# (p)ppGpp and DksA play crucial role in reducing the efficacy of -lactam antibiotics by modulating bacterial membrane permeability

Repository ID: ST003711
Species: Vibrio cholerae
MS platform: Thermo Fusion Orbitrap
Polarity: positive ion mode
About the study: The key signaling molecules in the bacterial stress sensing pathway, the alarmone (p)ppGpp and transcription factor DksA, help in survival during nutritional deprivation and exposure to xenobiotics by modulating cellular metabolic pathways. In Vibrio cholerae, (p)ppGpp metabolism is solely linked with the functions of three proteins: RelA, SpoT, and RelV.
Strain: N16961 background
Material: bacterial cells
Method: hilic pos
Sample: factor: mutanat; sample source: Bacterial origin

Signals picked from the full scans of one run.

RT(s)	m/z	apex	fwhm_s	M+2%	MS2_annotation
227	302.196	2.7e6	14	1
232	152.057	1.1e6	21	-	C5H6N5O+
232	190.013	6.3e5	18	9
238	136.940	8.0e4	113	-
240	268.104	8.0e4	25	-	C10H14N5O4+
241	395.142	8.8e4	9	-
248	139.050	1.1e6	11	-
250	112.896	1.8e5	59	-
254	233.175	1.7e5	343	-	C12H25O4+
255	244.093	8.8e5	25	1
255	112.051	4.5e5	25	-
255	487.178	3.4e5	21	3
257	242.077	7.7e4	25	-	C9H12N3O5+
259	282.049	4.2e5	25	7
261	251.185	7.7e4	356	-	C12H27O5+
263	150.113	2.6e5	14	-
275	137.046	1.1e5	18	-	C5H5N4O+
277	166.086	1.8e6	27	1	C9H12NO2+
277	120.081	4.5e5	27	-	C8H10N+
277	260.053	2.0e5	18	7
277	394.076	1.3e5	20	7
277	356.120	1.2e5	25	-	C13H18N5O7+
282	86.097	4.0e5	41	-	C5H12N+
282	205.097	1.4e5	27	-	Tryptophan, C11H12N2O2 [M+H]+
284	132.102	2.2e6	39	-	C6H14NO2+
291	285.096	9.8e4	19	-
293	342.152	1.2e5	21	-
293	679.079	8.6e4	19	49
294	306.081	2.5e5	23	-	C10H13N5NaO5+
296	284.099	5.8e6	19	1	C10H14N5O5+
296	322.055	2.5e6	23	7	C10H13KN5O5+
296	152.057	1.5e6	19	-	C5H6N5O+
296	567.191	7.1e5	16	4	C20H27N10O10+
296	605.147	5.4e5	19	7
296	589.173	1.1e5	19	-
296	643.102	9.8e4	19	14
300	227.043	3.4e5	7	6
300	189.087	1.0e5	7	-
302	360.011	9.2e4	25	-
302	395.987	8.5e4	27	46
309	300.192	1.0e5	23	-	C14H26N3O4+
312	307.044	5.0e5	7	6
312	137.046	4.5e5	7	5
312	269.088	2.3e5	7	-	C10H13N4O5+
312	202.180	2.1e5	7	-
312	268.104	1.8e5	7	-	C10H14N5O4+
312	276.108	8.1e4	7	-
314	143.118	3.4e5	9	-	C7H15N2O+
316	118.086	4.2e5	12	-
316	229.155	2.8e5	14	-
318	150.059	7.2e5	14	-	Methionine, C5H11NO2S [M+H]+
318	186.160	6.7e5	9	-
318	360.213	1.8e5	16	-	C16H30N3O6+
318	133.032	1.3e5	14	-
319	158.154	8.3e5	9	-
319	148.043	8.8e4	13	-	C5H10NO2S+
325	197.001	3.9e5	5	-
325	155.974	3.8e5	5	-
325	74.097	8.2e4	14	-
327	112.896	2.0e5	53	-
330	155.082	1.1e5	11	-	C7H11N2O2+
332	118.086	9.5e5	11	-
332	72.081	2.4e5	11	-
332	570.917	1.4e5	12	-
332	473.265	1.2e5	9	-
332	630.938	9.9e4	9	-
332	588.927	8.6e4	12	-
332	589.912	7.8e4	9	-
334	129.102	2.4e5	9	-	C6H13N2O+
334	307.044	1.6e5	9	-
334	215.139	1.3e5	9	-	C10H19N2O3+
335	247.058	6.9e5	12	2
335	182.081	5.1e5	9	-	Tyrosine, C9H11NO3 [M+H]+
335	244.166	2.9e5	9	-	C11H22N3O3+
335	197.001	2.6e5	11	-
335	155.974	2.5e5	12	-
335	285.014	2.0e5	12	-
335	199.108	1.5e5	9	-	C9H15N2O3+
335	174.160	1.4e5	48	-	C8H20N3O+
335	268.166	1.2e5	9	-
337	344.266	1.7e5	50	-	C16H34N5O3+
337	346.197	1.3e5	12	-
339	116.071	3.1e6	9	-
339	159.113	2.9e5	9	-	C7H15N2O2+
339	258.170	2.3e5	9	-	C13H24NO4+
339	70.065	1.6e5	11	-
339	322.970	1.4e5	12	13
339	191.982	8.2e4	9	-
343	228.171	6.9e5	9	-
344	253.202	8.2e4	9	-
346	136.940	2.4e5	30	15
346	140.002	2.0e5	48	-
346	181.028	1.7e5	52	-
346	203.223	8.7e4	28	-	Spermine, C10H26N4 [M+H]+
348	271.213	1.1e5	9	-
350	570.917	2.1e5	7	10
350	630.938	1.6e5	7	-
350	199.001	1.5e5	9	-
350	588.928	1.4e5	7	-
350	589.912	1.3e5	7	-
